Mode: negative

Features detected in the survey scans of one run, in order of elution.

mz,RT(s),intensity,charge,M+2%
172.831,531,1.0e1,-,-
195.804,531,7.1e0,-,-
206.820,531,3.0e0,-,-
138.012,531,2.0e0,-,-
183.018,532,1.3e1,-,-
134.891,532,1.9e1,-,-
162.984,532,1.4e1,-,-
180.864,532,4.1e0,-,-
146.936,533,1.4e1,-,-
130.884,533,4.1e0,-,-
134.992,534,1.1e1,-,-
102.946,534,1.8e1,-,-
129.863,534,6.9e0,-,-
182.873,534,4.3e0,-,-
253.851,534,3.0e0,-,-
368.972,535,8.1e0,-,-
207.841,535,1.0e1,-,-
218.869,536,1.2e1,-,-
125.932,536,1.1e1,-,-
170.831,536,8.1e0,-,-
122.900,536,6.7e0,-,-
128.931,537,3.0e0,-,-
160.842,538,1.5e1,-,-
187.855,538,1.0e1,-,-
647.019,538,2.2e1,-,-
206.976,538,2.0e1,-,-
520.048,538,1.8e1,-,-
134.985,539,7.5e0,-,-
233.915,539,5.1e0,-,-
532.104,539,8.1e0,-,-
145.929,540,1.9e1,-,-
118.930,540,1.3e1,-,-
172.832,540,1.3e1,-,-
162.982,540,1.1e1,-,-
134.897,540,1.9e1,-,-
676.019,541,7.1e0,-,-
170.877,541,3.0e0,-,-
101.939,541,1.3e1,-,-
114.932,542,1.0e1,-,-
178.976,543,1.0e1,-,-
103.922,543,1.7e1,-,-
221.151,544,1.1e1,-,-
368.978,544,9.1e0,-,-
118.993,544,9.1e0,-,-
118.924,544,6.1e0,-,-
163.849,545,9.1e0,-,-
168.841,545,8.1e0,-,-
134.893,546,2.0e1,-,-
206.969,546,1.3e1,-,-
123.901,546,7.4e0,-,-
205.837,546,7.3e0,-,-
206.828,546,5.1e0,-,-
197.800,547,1.2e1,-,-
134.985,547,1.1e1,-,-
293.175,547,9.1e0,-,-
164.837,547,5.1e0,-,-
195.805,548,1.1e1,-,-
237.116,548,4.1e0,-,-
146.937,549,1.5e1,-,-
207.833,549,1.4e1,-,-
528.107,549,7.7e0,-,-
144.923,550,1.9e1,-,-
118.933,550,8.1e0,-,-
163.869,550,6.1e0,-,-
198.866,550,5.1e0,-,-
127.873,552,1.7e1,-,-
520.062,552,5.1e0,-,-
160.843,553,1.3e1,-,-
143.868,553,1.0e1,-,-
199.861,553,7.1e0,-,-
197.810,554,1.6e1,-,-
145.933,554,1.3e1,-,-
172.867,554,1.1e1,-,-
170.831,554,9.1e0,-,-
157.861,554,8.1e0,-,-
134.989,554,7.1e0,-,-
100.932,554,2.3e1,-,-
103.919,554,1.3e1,-,-
178.982,554,9.1e0,-,-
165.855,554,6.4e0,-,-
531.091,555,2.3e1,-,-
221.151,555,9.1e0,-,-
152.908,556,5.1e0,-,-
113.925,556,3.0e0,-,-
162.981,557,1.3e1,-,-
123.884,557,4.0e0,-,-
183.016,557,1.3e1,-,-
101.935,557,8.2e0,-,-
531.100,558,2.1e1,-,-
187.844,558,1.0e1,-,-
118.990,558,6.9e0,-,-
162.836,559,1.5e1,-,-
145.926,559,9.1e0,-,-
528.094,559,1.0e1,-,-
137.898,559,6.6e0,-,-
187.980,559,5.1e0,-,-
200.853,560,4.1e0,-,-
178.976,561,1.1e1,-,-
101.941,561,9.1e0,-,-
134.983,561,1.3e1,-,-
103.921,562,1.4e1,-,-
206.973,562,1.7e1,-,-
125.927,562,1.4e1,-,-
172.870,562,1.3e1,-,-
520.058,563,3.0e0,-,-
501.142,563,6.1e0,-,-
145.931,564,1.2e1,-,-
123.904,564,9.1e0,-,-
104.928,564,3.0e0,-,-
127.872,565,2.9e1,-,-
368.977,565,3.2e1,-,-
161.861,565,1.1e1,-,-
100.931,566,2.4e1,-,-
102.951,566,2.2e1,-,-
135.898,566,8.1e0,-,-
125.925,566,1.3e1,-,-
218.874,566,1.1e1,-,-
496.720,566,4.1e0,-,-
205.838,567,1.1e1,-,-
1852.896,567,2.0e0,-,-
134.992,567,1.3e1,-,-
189.869,567,6.1e0,-,-
127.903,567,5.1e0,-,-
815.476,567,4.1e0,-,-
186.893,567,3.0e0,-,-
162.841,568,1.8e1,-,-
197.807,568,1.3e1,-,-
178.975,568,1.2e1,-,-
180.909,568,3.0e0,-,-
923.501,568,2.0e0,-,-
162.985,568,1.3e1,-,-
174.878,568,9.5e0,-,-
141.933,568,2.0e0,-,-
101.935,569,1.1e1,-,-
180.864,569,7.1e0,-,-
169.869,569,2.0e0,-,-
183.014,570,1.4e1,-,-
100.934,570,2.7e1,-,-
112.986,570,6.1e0,-,-
122.899,570,5.1e0,-,-
102.947,571,3.2e1,-,-
197.808,571,1.5e1,-,-
173.869,571,1.1e1,-,-
163.845,571,7.2e0,-,-
153.873,571,7.1e0,-,-
127.868,571,2.0e1,-,-
160.842,571,1.8e1,-,-
161.862,571,1.3e1,-,-
405.283,571,8.6e0,-,-
154.951,571,3.0e0,-,-
199.798,572,7.6e0,-,-
127.944,572,4.1e0,-,-
135.900,573,1.0e1,-,-
112.981,573,6.1e0,-,-
205.842,574,7.1e0,-,-
110.948,574,5.1e0,-,-
159.874,574,7.5e0,-,-
141.870,575,1.2e1,-,-
114.931,575,1.1e1,-,-
147.893,575,4.1e0,-,-
505.743,575,2.0e0,-,-
612.683,575,2.0e0,-,-
162.981,575,1.5e1,-,-
199.809,575,1.0e1,-,-
124.889,575,5.1e0,-,-
206.826,575,5.1e0,-,-
134.890,576,1.6e1,-,-
209.835,576,4.1e0,-,-
177.844,576,6.1e0,-,-
118.009,576,3.0e0,-,-
129.868,577,5.1e0,-,-
645.621,577,3.0e0,-,-
160.844,578,2.3e1,-,-
103.921,578,1.4e1,-,-
163.861,578,7.1e0,-,-
164.848,578,5.1e0,-,-
146.933,578,1.5e1,-,-
100.934,579,2.5e1,-,-
173.873,579,1.6e1,-,-
368.975,580,2.6e1,-,-
122.892,580,6.1e0,-,-
164.834,580,6.1e0,-,-
120.899,580,3.0e0,-,-
195.810,581,1.6e1,-,-
117.929,581,3.2e1,-,-
114.936,581,8.1e0,-,-
187.846,581,5.1e0,-,-
104.929,581,4.1e0,-,-
317.798,581,2.3e0,-,-
189.869,582,6.1e0,-,-
118.925,582,6.1e0,-,-
169.000,582,3.0e0,-,-
122.897,582,7.1e0,-,-
129.866,582,6.1e0,-,-
146.939,583,1.3e1,-,-
245.792,583,6.1e0,-,-
366.775,583,4.1e0,-,-
132.907,583,2.1e0,-,-
425.740,583,2.0e0,-,-
839.413,583,2.0e0,-,-
144.922,583,1.2e1,-,-
145.932,584,1.1e1,-,-
170.835,584,1.0e1,-,-
216.856,584,8.1e0,-,-
161.866,585,1.3e1,-,-
144.926,585,1.2e1,-,-
161.907,585,5.1e0,-,-
341.181,585,2.0e0,-,-
339.207,585,8.1e0,-,-
101.937,585,7.1e0,-,-
229.018,585,5.1e0,-,-
733.549,585,3.0e0,-,-
137.894,586,4.1e0,-,-
174.826,587,7.1e0,-,-
142.873,587,3.0e0,-,-
187.982,588,8.1e0,-,-
253.807,588,3.0e0,-,-
103.924,588,1.8e1,-,-
163.855,588,1.3e1,-,-
155.866,588,6.5e0,-,-
114.936,589,1.5e1,-,-
143.987,589,6.1e0,-,-
206.975,589,1.8e1,-,-
101.932,589,8.1e0,-,-
104.931,589,3.0e0,-,-
151.879,590,1.0e1,-,-
368.974,590,2.7e1,-,-
262.858,590,8.7e0,-,-
113.934,590,4.1e0,-,-
210.956,590,2.0e0,-,-
102.949,591,3.2e1,-,-
197.809,591,1.9e1,-,-
187.852,591,1.2e1,-,-
646.615,591,4.1e0,-,-
158.941,591,3.0e0,-,-
137.010,592,3.1e1,-,-
485.275,592,1.0e1,-,-
101.939,592,7.0e0,-,-
160.842,592,1.8e1,-,-
159.866,592,1.2e1,-,-
217.861,592,1.1e1,-,-
152.900,592,6.1e0,-,-
186.842,592,5.1e0,-,-
114.933,593,1.2e1,-,-
178.978,593,1.1e1,-,-
147.890,593,4.1e0,-,-
168.991,593,7.1e0,-,-
188.847,593,7.1e0,-,-
195.857,593,3.7e0,-,-
405.263,594,1.5e1,-,-
173.873,594,1.5e1,-,-
170.833,594,1.3e1,-,-
153.870,594,6.1e0,-,-
126.934,594,3.0e0,-,-
1377.174,594,2.0e0,-,-
582.650,594,2.0e0,-,-
103.920,595,1.7e1,-,-
171.924,595,3.4e0,-,-
114.938,596,1.2e1,-,-
145.933,596,1.2e1,-,-
123.898,596,9.1e0,-,-
122.895,596,7.5e0,-,-
160.845,596,1.7e1,-,-
124.891,596,4.1e0,-,-
195.817,597,1.3e1,-,-
215.868,597,9.1e0,-,-
201.854,597,3.0e0,-,-
117.929,597,2.5e1,-,-
352.867,597,3.0e0,-,-
535.693,597,2.0e0,-,-
101.939,598,8.1e0,-,-
531.275,598,5.1e0,-,-
112.990,598,7.1e0,-,-
129.861,598,5.1e0,-,-
229.801,598,2.0e0,-,-
217.861,599,8.9e0,-,-
197.812,599,1.6e1,-,-
206.835,599,5.0e0,-,-
152.903,599,3.0e0,-,-
134.894,600,2.5e1,-,-
125.925,600,1.5e1,-,-
172.831,600,1.2e1,-,-
227.787,600,3.0e0,-,-
297.143,600,3.0e0,-,-
132.917,600,2.0e0,-,-
173.873,600,1.6e1,-,-
187.976,600,7.1e0,-,-
208.814,600,3.0e0,-,-
100.933,601,2.2e1,-,-
183.015,601,1.2e1,-,-
163.862,601,9.1e0,-,-
165.851,601,7.1e0,-,-
134.987,601,1.5e1,-,-
112.983,601,9.1e0,-,-
136.898,601,7.1e0,-,-
122.896,601,4.1e0,-,-
287.776,603,9.1e0,-,-
196.866,603,4.1e0,-,-
187.847,603,9.1e0,-,-
230.872,603,3.0e0,-,-
143.990,603,3.0e0,-,-
100.931,604,2.5e1,-,-
135.900,604,1.1e1,-,-
186.844,604,6.1e0,-,-
153.873,604,1.2e1,-,-
150.897,604,4.1e0,-,-
1340.278,604,2.0e0,-,-
102.946,605,2.4e1,-,-
151.875,605,5.1e0,-,-
155.869,605,3.0e0,-,-
101.937,605,9.1e0,-,-
174.877,606,9.1e0,-,-
118.993,606,9.1e0,-,-
126.930,606,4.1e0,-,-
339.204,606,1.2e1,-,-
650.570,606,3.0e0,-,-
136.895,607,1.1e1,-,-
129.868,607,5.1e0,-,-
199.810,607,1.3e1,-,-
168.838,607,1.0e1,-,-
138.017,607,3.0e0,-,-
178.869,608,6.7e0,-,-
153.882,608,4.8e0,-,-
172.870,608,1.3e1,-,-
216.860,608,8.1e0,-,-
159.981,608,3.0e0,-,-
620.650,608,3.0e0,-,-
199.849,609,1.2e1,-,-
112.983,609,7.1e0,-,-
229.009,609,4.1e0,-,-
122.892,609,1.1e1,-,-
141.869,609,1.1e1,-,-
138.868,609,2.0e0,-,-
270.792,609,2.0e0,-,-
209.827,610,5.1e0,-,-
197.809,610,2.8e1,-,-
405.261,610,1.1e1,-,-
187.854,610,9.1e0,-,-
113.927,610,7.1e0,-,-
170.830,611,1.1e1,-,-
318.789,611,2.0e0,-,-
207.839,611,1.2e1,-,-
485.271,611,8.1e0,-,-
188.847,611,4.1e0,-,-
118.947,611,3.0e0,-,-
127.870,612,2.7e1,-,-
179.841,612,4.1e0,-,-
153.871,612,9.1e0,-,-
224.839,612,3.0e0,-,-
946.480,612,2.0e0,-,-
137.007,613,3.1e1,-,-
339.206,613,1.3e1,-,-
198.873,613,5.1e0,-,-
183.011,613,1.1e1,-,-
217.871,613,1.1e1,-,-
100.934,614,2.9e1,-,-
160.849,614,2.0e1,-,-
195.810,614,1.8e1,-,-
134.985,614,1.3e1,-,-
118.930,614,8.1e0,-,-
146.936,614,1.6e1,-,-
405.268,614,1.1e1,-,-
261.900,614,2.0e0,-,-
160.842,615,2.8e1,-,-
174.869,615,1.2e1,-,-
136.895,615,1.8e1,-,-
206.971,615,1.4e1,-,-
205.837,615,7.3e0,-,-
177.856,615,6.4e0,-,-
134.895,616,2.0e1,-,-
170.836,616,1.6e1,-,-
125.928,616,1.6e1,-,-
114.933,616,1.5e1,-,-
101.934,616,7.5e0,-,-
153.865,616,7.1e0,-,-
155.857,616,5.1e0,-,-
192.889,617,3.0e0,-,-
159.868,617,7.3e0,-,-
101.926,618,4.8e0,-,-
425.088,618,3.0e0,-,-
154.949,618,2.0e0,-,-
112.986,619,7.5e0,-,-
129.864,619,5.1e0,-,-
168.836,619,1.2e1,-,-
217.860,619,1.1e1,-,-
207.838,620,1.0e1,-,-
135.902,620,8.1e0,-,-
128.926,620,3.0e0,-,-
113.926,620,3.4e0,-,-
127.948,620,2.0e0,-,-
100.929,621,2.2e1,-,-
154.949,621,2.0e0,-,-
103.923,622,1.3e1,-,-
486.280,622,3.0e0,-,-
249.156,623,1.7e1,-,-
162.983,623,1.2e1,-,-
129.869,623,4.1e0,-,-
171.931,623,2.0e0,-,-
170.834,624,1.5e1,-,-
162.980,624,9.1e0,-,-
